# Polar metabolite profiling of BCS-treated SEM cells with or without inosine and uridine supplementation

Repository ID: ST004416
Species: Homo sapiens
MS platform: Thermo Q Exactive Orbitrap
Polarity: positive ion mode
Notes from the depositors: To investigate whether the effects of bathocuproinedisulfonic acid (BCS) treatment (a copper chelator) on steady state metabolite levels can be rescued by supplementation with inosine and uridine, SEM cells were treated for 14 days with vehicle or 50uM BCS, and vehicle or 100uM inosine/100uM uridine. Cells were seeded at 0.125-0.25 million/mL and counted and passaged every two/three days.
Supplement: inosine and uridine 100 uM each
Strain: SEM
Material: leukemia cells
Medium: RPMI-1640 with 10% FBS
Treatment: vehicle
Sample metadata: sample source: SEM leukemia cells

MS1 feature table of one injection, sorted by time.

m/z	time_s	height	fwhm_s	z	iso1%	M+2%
193.159	458	1.9e5	30	-	-	-
104.105	458	1.6e5	11	-	-	-
213.094	458	1.5e5	9	-	-	-
265.111	459	8.4e5	29	-	-	-
389.056	459	6.1e5	13	-	-	-
251.124	459	6.0e5	17	-	-	-
258.224	459	5.6e5	14	-	-	-
141.018	459	4.5e5	9	-	-	-
143.034	459	4.5e5	15	-	-	-
197.044	459	4.5e5	13	-	-	-
239.139	459	4.4e5	64	-	-	-
275.075	459	4.1e5	11	-	-	-
358.071	459	4.1e5	18	-	-	-
605.062	459	3.9e5	9	-	-	-
164.092	459	3.8e5	18	-	-	-
289.041	459	3.6e5	15	-	-	-
444.134	459	3.5e5	17	-	-	-
214.071	459	3.5e5	21	-	-	-
609.056	459	3.4e5	14	-	-	-
552.060	459	3.1e5	11	-	-	-
428.139	459	3.1e5	17	-	-	-
431.146	459	3.0e5	8	-	-	-
79.229	459	2.7e5	11	-	-	-
283.109	459	2.7e5	22	-	-	-
178.071	459	2.7e5	15	-	-	-
157.013	459	2.6e5	14	-	-	-
426.124	459	2.6e5	15	-	-	-
172.133	459	2.5e5	14	-	-	-
123.080	459	2.4e5	24	-	-	-
796.620	459	2.3e5	21	-	-	-
197.056	459	2.2e5	18	-	-	-
230.079	459	2.1e5	17	-	-	-
173.201	459	2.1e5	41	-	-	-
230.186	459	2.1e5	9	-	-	-
181.050	459	1.8e5	8	-	-	-
556.052	459	1.8e5	9	-	-	-
216.050	459	1.8e5	18	-	-	-
503.051	460	8.1e5	15	-	-	-
283.049	460	6.8e5	14	-	-	-
257.996	460	6.3e5	10	-	-	-
167.045	460	6.1e5	13	-	-	-
276.071	460	6.0e5	16	-	-	-
268.102	460	5.8e5	23	-	-	-
236.076	460	5.6e5	15	-	-	-
415.084	460	5.5e5	11	-	-	-
660.063	460	4.2e5	14	-	-	-
181.037	460	4.0e5	17	-	-	-
173.044	460	3.9e5	14	-	-	-
218.066	460	3.9e5	17	-	-	-
105.110	460	3.8e5	26	-	-	-
191.055	460	3.7e5	7	-	-	-
253.091	460	3.5e5	17	-	-	-
607.059	460	3.4e5	14	-	-	-
85.028	460	3.3e5	14	-	-	-
335.091	460	3.1e5	21	-	-	-
416.139	460	3.0e5	11	-	-	-
456.134	460	3.0e5	8	-	-	-
554.056	460	3.0e5	16	-	-	-
335.037	460	2.8e5	14	-	-	-
321.079	460	2.7e5	16	-	-	-
170.117	460	2.6e5	47	-	-	-
230.046	460	2.6e5	10	-	-	-
79.007	460	2.6e5	13	-	-	-
167.034	460	2.5e5	16	-	-	-
397.044	460	2.4e5	11	-	-	-
339.047	460	2.3e5	6	-	-	-
147.091	460	2.3e5	25	-	-	-
143.045	460	2.2e5	9	-	-	-
283.078	460	2.1e5	9	-	-	-
97.028	460	2.1e5	20	-	-	-
282.081	460	2.1e5	32	-	-	-
548.504	460	2.0e5	18	-	-	-
324.092	460	1.9e5	11	-	-	-
217.071	460	1.7e5	15	-	-	-
248.017	460	1.7e5	10	-	-	-
240.099	460	1.7e5	11	-	-	-
100.039	460	1.5e5	15	-	-	-
403.084	460	1.4e5	20	-	-	-
442.059	461	8.5e5	16	-	-	-
323.094	461	8.0e5	15	-	-	-
136.062	461	7.6e5	112	-	-	-
129.018	461	6.9e5	11	-	-	-
278.087	461	6.3e5	54	-	-	-
276.195	461	5.3e5	97	-	-	-
288.055	461	4.4e5	10	-	-	-
184.082	461	4.2e5	7	-	-	-
301.053	461	4.1e5	16	-	-	-
658.065	461	4.1e5	14	-	-	-
146.165	461	4.0e5	30	-	-	-
124.073	461	4.0e5	14	-	-	-
371.041	461	3.5e5	20	-	-	-
113.023	461	3.3e5	10	-	-	-
208.082	461	3.3e5	13	-	-	-
344.041	461	3.1e5	15	-	-	-
194.066	461	3.0e5	14	-	-	-
311.108	461	2.8e5	24	-	-	-
320.066	461	2.8e5	13	-	-	-
219.057	461	2.6e5	25	-	-	-
79.451	461	2.3e5	8	-	-	-
293.010	461	2.1e5	8	-	-	-
430.108	461	2.1e5	7	-	-	-
312.115	461	2.0e5	17	-	-	-
201.039	461	1.9e5	8	-	-	-
245.194	461	1.9e5	104	-	-	-
221.003	461	1.9e5	18	-	-	-
132.053	461	1.6e5	9	-	-	-
315.069	461	1.6e5	6	-	-	-
155.107	461	1.5e5	9	-	-	-
191.066	463	9.0e5	22	-	-	-
225.048	463	6.0e5	16	-	-	-
194.085	463	3.7e5	24	-	-	-
414.123	463	3.7e5	21	-	-	-
270.148	463	3.6e5	23	-	-	-
196.064	463	3.5e5	11	-	-	-
386.128	463	3.4e5	14	-	-	-
415.028	463	2.9e5	21	-	-	-
405.100	463	2.6e5	20	-	-	-
284.098	463	2.6e5	21	-	-	-
747.607	463	2.5e5	16	-	-	-
368.099	463	2.3e5	14	-	-	-
400.144	463	2.2e5	10	-	-	-
295.211	463	1.7e5	22	-	-	-
409.076	464	4.9e5	21	-	-	-
178.123	464	3.4e5	28	-	-	-
373.054	464	3.2e5	15	-	-	-
190.071	464	2.5e5	14	-	-	-
178.159	464	2.3e5	31	-	-	-
172.024	464	1.8e5	20	-	-	-
813.618	464	1.7e5	9	-	-	-
256.093	464	1.3e5	10	-	-	-
281.097	465	7.0e5	15	-	-	-
194.118	465	2.5e5	91	-	-	-
309.129	465	2.3e5	11	-	-	-
722.507	465	2.1e5	24	-	-	-
227.103	465	1.6e5	10	-	-	-
335.081	466	6.5e5	23	-	-	-
72.081	466	5.3e5	11	-	-	-
345.056	466	2.5e5	15	-	-	-
125.071	466	1.7e5	40	-	-	-
168.069	466	1.6e5	10	-	-	-
152.047	466	1.5e5	20	-	-	-
290.269	466	1.2e5	18	-	-	-
280.102	467	7.5e5	21	-	-	-
285.104	467	2.1e5	6	-	-	-
122.071	467	1.6e5	13	-	-	-
123.092	467	1.3e5	18	-	-	-
248.035	468	5.3e5	17	-	-	-
457.303	468	3.4e5	25	-	-	-
306.263	468	2.1e5	39	-	-	-
813.682	468	1.5e5	5	-	-	-
377.202	468	1.3e5	13	-	-	-
160.133	468	1.2e5	12	-	-	-
158.154	469	4.4e5	28	-	-	-
198.185	469	1.8e5	23	-	-	-
438.378	469	1.7e5	28	-	-	-
288.069	469	1.6e5	8	-	-	-
73.789	469	1.5e5	17	-	-	-
475.048	469	8.2e4	7	-	-	-
228.111	471	4.3e5	12	-	-	-
582.989	471	1.4e5	14	-	-	-
200.164	471	1.2e5	18	-	-	-
146.092	472	6.7e5	17	-	-	-
154.100	472	4.4e5	18	-	-	-
339.107	472	2.7e5	8	-	-	-
141.999	472	1.8e5	17	-	-	-
368.315	472	1.0e5	8	-	-	-
188.128	472	9.9e4	12	-	-	-
155.081	472	8.5e4	12	-	-	-
412.389	473	1.8e5	13	-	-	-
410.373	473	1.3e5	12	-	-	-
316.186	473	1.0e5	7	-	-	-
461.358	474	6.5e5	17	1	33	-
240.152	474	9.6e4	8	-	-	-
340.348	474	7.7e4	8	-	-	-
234.061	475	2.9e5	29	-	-	-
422.337	475	1.5e5	21	-	-	-
101.060	475	8.3e4	10	-	-	-
686.096	476	4.2e5	15	-	-	-
102.128	476	3.6e5	21	-	-	-
188.176	476	2.2e5	33	-	-	-
270.102	476	2.0e5	23	-	-	-
445.382	476	1.8e5	12	-	-	-
164.067	476	1.5e5	9	-	-	-
333.564	476	1.2e5	6	-	-	-
202.180	476	1.2e5	10	-	-	-
123.055	477	7.6e5	20	-	-	-
147.028	477	5.1e5	9	-	-	-
463.088	477	3.9e5	22	1	33	-
542.069	477	2.9e5	12	-	-	-
73.790	477	2.6e5	14	-	-	-
123.040	477	2.0e5	16	-	-	-
198.149	477	1.6e5	26	-	-	-
158.096	477	1.6e5	37	-	-	-
316.126	477	1.5e5	10	-	-	-
462.092	477	1.4e5	10	-	-	-
190.050	477	1.3e5	13	-	-	-
199.144	477	1.1e5	10	-	-	-
428.035	477	1.1e5	9	-	-	-
118.065	477	9.1e4	14	-	-	-
149.060	477	8.4e4	6	-	-	-
